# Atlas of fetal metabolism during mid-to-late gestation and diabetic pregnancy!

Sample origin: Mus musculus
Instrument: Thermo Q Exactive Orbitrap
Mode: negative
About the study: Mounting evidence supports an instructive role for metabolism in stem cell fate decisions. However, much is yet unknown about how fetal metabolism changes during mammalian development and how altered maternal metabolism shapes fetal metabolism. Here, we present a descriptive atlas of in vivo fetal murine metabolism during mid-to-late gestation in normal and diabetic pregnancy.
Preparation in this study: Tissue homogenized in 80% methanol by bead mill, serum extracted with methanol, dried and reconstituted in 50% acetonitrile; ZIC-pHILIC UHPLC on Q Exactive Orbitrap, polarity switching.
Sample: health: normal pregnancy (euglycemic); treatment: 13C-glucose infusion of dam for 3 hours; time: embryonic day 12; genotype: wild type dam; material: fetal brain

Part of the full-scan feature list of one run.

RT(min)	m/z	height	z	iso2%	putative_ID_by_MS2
7.90	365.122	4.3e5	-	-
7.90	200.068	3.7e5	-	-
7.90	95.960	3.1e5	1	-
7.90	96.979	2.6e5	-	-
7.90	145.998	2.6e5	-	-
7.90	228.062	2.5e5	-	-
7.95	174.039	4.2e7	1	10
7.95	110.983	5.1e5	-	-
7.95	74.023	4.4e5	1	-
7.95	115.002	4.3e5	-	-
7.95	146.023	3.9e5	-	-
7.95	244.098	2.5e5	-	-
7.95	96.978	2.5e5	-	-
8.00	147.028	2.2e6	-	-
8.05	160.060	2.4e6	1	-
8.05	130.049	8.5e5	1	23
8.05	178.052	5.1e5	1	-
8.05	174.064	4.4e5	1	10
8.05	174.031	3.2e5	-	-
8.05	174.012	2.7e5	-	-
8.11	132.028	2.0e7	-	-
8.11	133.032	5.6e6	1	28
8.11	134.035	4.8e6	-	-
8.11	114.018	3.9e5	1	-
8.11	174.086	3.7e5	-	-
8.11	174.062	3.5e5	1	12
8.11	166.027	3.5e5	-	-
8.11	174.033	3.2e5	-	-
8.11	315.094	3.1e5	-	-
8.11	174.047	2.4e5	-	-
8.16	134.045	7.6e5	1	29
8.16	300.047	3.4e5	1	8
8.26	87.007	4.8e5	-	-
8.26	487.097	4.3e5	1	7
8.26	366.065	2.8e5	1	11
8.32	191.018	8.9e6	1	1
8.32	147.028	6.0e6	-	-
8.32	209.029	4.0e6	-	-
8.32	129.017	3.8e6	1	1
8.32	171.005	3.2e6	1	6
8.32	174.015	9.9e5	-	-
8.32	429.055	4.1e5	1	-
8.32	111.007	3.8e5	1	-
8.32	274.103	2.3e5	1	17
8.37	401.055	1.6e6	1	4
8.37	419.065	1.2e6	1	-
8.37	383.045	9.9e5	1	8
8.37	363.031	8.4e5	1	11
8.37	381.042	6.2e5	1	-
8.37	366.041	2.7e5	-	-
8.43	78.957	2.1e6	-	-
8.43	119.024	2.9e5	-	-
8.43	258.037	2.8e5	-	-
8.48	210.027	2.2e7	1	1
8.48	298.022	2.3e6	1	5
8.48	316.032	1.9e6	1	4
8.48	421.062	1.8e6	1	2
8.48	192.016	1.8e6	-	-
8.48	323.027	5.1e5	1	12
8.48	632.096	4.3e5	1	-
8.48	120.979	3.9e5	-	-
8.48	232.009	3.8e5	-	-
8.48	130.060	2.8e5	-	-
8.53	606.071	8.2e6	1	15
8.53	302.532	1.3e6	2	-
8.53	609.080	8.0e5	1	-
8.53	166.013	7.1e5	1	-
8.53	612.091	6.5e5	1	-
8.53	611.087	4.5e5	-	-
8.58	140.010	1.1e7	-	-
8.58	117.018	3.4e6	-	-
8.58	426.020	3.3e6	1	8
8.58	118.021	9.2e5	-	-
8.58	119.024	8.5e5	-	-
8.58	148.031	3.7e5	-	-
8.58	149.035	3.1e5	-	-
8.58	243.026	2.4e5	-	-
8.58	120.028	2.3e5	1	80
8.64	351.045	6.9e5	1	-
8.64	112.039	4.3e5	-	-
8.64	112.050	4.2e5	1	13
8.64	190.016	3.5e5	-	-
8.69	239.033	3.4e5	1	-
8.69	140.029	3.0e5	-	-
8.69	492.064	2.6e5	-	-
8.69	139.993	2.4e5	-	-
8.74	281.029	3.5e6	1	2
8.74	147.019	1.7e6	-	-
8.74	146.016	1.2e6	-	-
8.74	141.013	7.1e5	-	-
8.74	139.992	3.1e5	-	-
8.74	422.048	3.1e5	-	-
8.74	84.007	2.4e5	-	-
8.74	142.014	2.3e5	-	-
8.80	145.012	6.1e6	-	-
8.80	101.023	1.4e6	-	-
8.80	148.022	6.2e5	-	-
8.80	102.026	5.9e5	-	-
8.80	103.029	3.2e5	-	-
8.80	303.011	3.1e5	-	-
8.80	193.033	2.4e5	-	-
8.90	133.012	1.0e7	-	-
8.90	237.987	1.6e6	-	-
8.90	333.057	1.2e6	1	3
8.90	103.002	3.2e5	-	-
8.96	174.945	2.6e5	-	-
8.96	335.964	2.6e5	-	-
9.01	277.032	1.0e6	-	-
9.01	117.008	5.9e5	-	-
9.01	132.995	4.4e5	-	-
9.01	133.028	3.6e5	-	-
9.01	196.893	2.3e5	-	-
9.06	96.968	1.0e7	-	-
9.06	179.054	9.1e6	1	1
9.06	194.945	7.4e6	-	-
9.06	115.002	5.0e6	-	-
9.06	292.922	2.6e6	-	-
9.06	445.050	1.8e6	1	6
9.06	176.934	1.7e6	-	-
9.06	321.061	7.6e5	-	-
9.06	133.007	6.1e5	1	31
9.06	254.912	6.1e5	-	-
9.06	356.997	3.6e5	1	28
9.06	182.995	3.4e5	-	-
9.06	238.975	3.3e5	1	-
9.06	322.064	2.9e5	-	-
9.06	132.971	2.7e5	-	-
9.06	334.878	2.7e5	-	-
9.06	390.898	2.3e5	-	-
9.12	133.012	7.9e7	-	-
9.12	134.016	2.6e7	-	-
9.12	135.019	2.3e7	1	4
9.12	136.022	7.6e6	1	1
9.12	116.005	1.4e6	-	-
9.12	117.009	1.1e6	-	-
9.12	275.020	7.1e5	-	-
9.12	259.021	6.6e5	-	-
9.12	230.989	6.1e5	-	-
9.12	276.023	5.1e5	-	-
9.12	265.041	4.0e5	-	-
9.12	71.012	3.7e5	-	-
9.12	118.012	3.7e5	1	-
9.12	412.880	2.9e5	-	-
9.12	278.029	2.7e5	-	-
9.12	264.034	2.5e5	-	-
9.12	216.927	2.4e5	-	-
9.12	260.024	2.4e5	-	-
9.17	133.030	7.0e5	-	-
9.17	266.966	5.8e5	1	13
9.17	133.018	5.0e5	1	30
9.17	189.050	3.4e5	-	-
9.17	133.017	3.4e5	1	44
9.17	314.904	3.2e5	-	-
9.17	269.976	2.7e5	-	-
9.22	168.989	1.9e6	1	17
9.22	171.999	8.4e5	-	-
9.22	165.017	5.4e5	1	-
9.22	289.031	2.9e5	-	-
9.22	133.053	2.7e5	-	-
9.22	134.032	2.3e5	-	-
9.28	377.010	7.7e5	1	17
9.28	380.020	4.2e5	-	-
9.28	133.028	3.7e5	-	-
9.28	132.995	3.5e5	-	-
9.28	349.020	3.3e5	-	-
9.28	411.993	3.0e5	-	-
9.33	207.013	5.7e6	1	1
9.33	314.017	4.1e6	1	4
9.33	423.020	5.2e5	1	-
9.39	565.044	2.1e6	1	-	Uridine diphosphate glucose, C15H24N2O17P2 [M-H]-
9.39	568.054	8.4e5	1	-
9.39	567.051	8.3e5	-	-
9.39	570.061	4.7e5	-	-
9.39	365.988	3.4e5	1	15
9.39	415.034	2.9e5	1	-
9.44	404.012	5.1e6	1	3
9.44	571.064	1.2e6	1	17
9.44	152.984	5.1e5	-	-
9.49	195.990	9.2e6	1	4
9.49	124.006	2.4e6	1	4
9.49	152.000	1.5e6	1	4
9.49	603.962	2.9e5	1	8
9.54	505.985	1.6e7	1	9
9.54	426.020	1.6e6	1	8
9.54	508.995	9.0e5	1	-
9.54	511.002	7.5e5	1	8
9.54	264.472	3.1e5	-	-
9.54	252.489	2.8e5	2	-
9.54	530.965	2.6e5	1	-
9.60	135.028	9.4e6	1	1
9.60	527.954	4.4e6	1	15
9.60	263.474	2.8e6	2	-
9.60	402.993	1.1e6	1	13
9.60	175.034	5.5e5	-	-
9.60	516.970	4.8e5	2	-
9.60	176.038	2.7e5	-	-
9.65	259.021	1.3e6	-	-
9.65	265.041	6.7e5	-	-
9.65	260.024	4.0e5	-	-
9.65	262.031	4.0e5	-	-
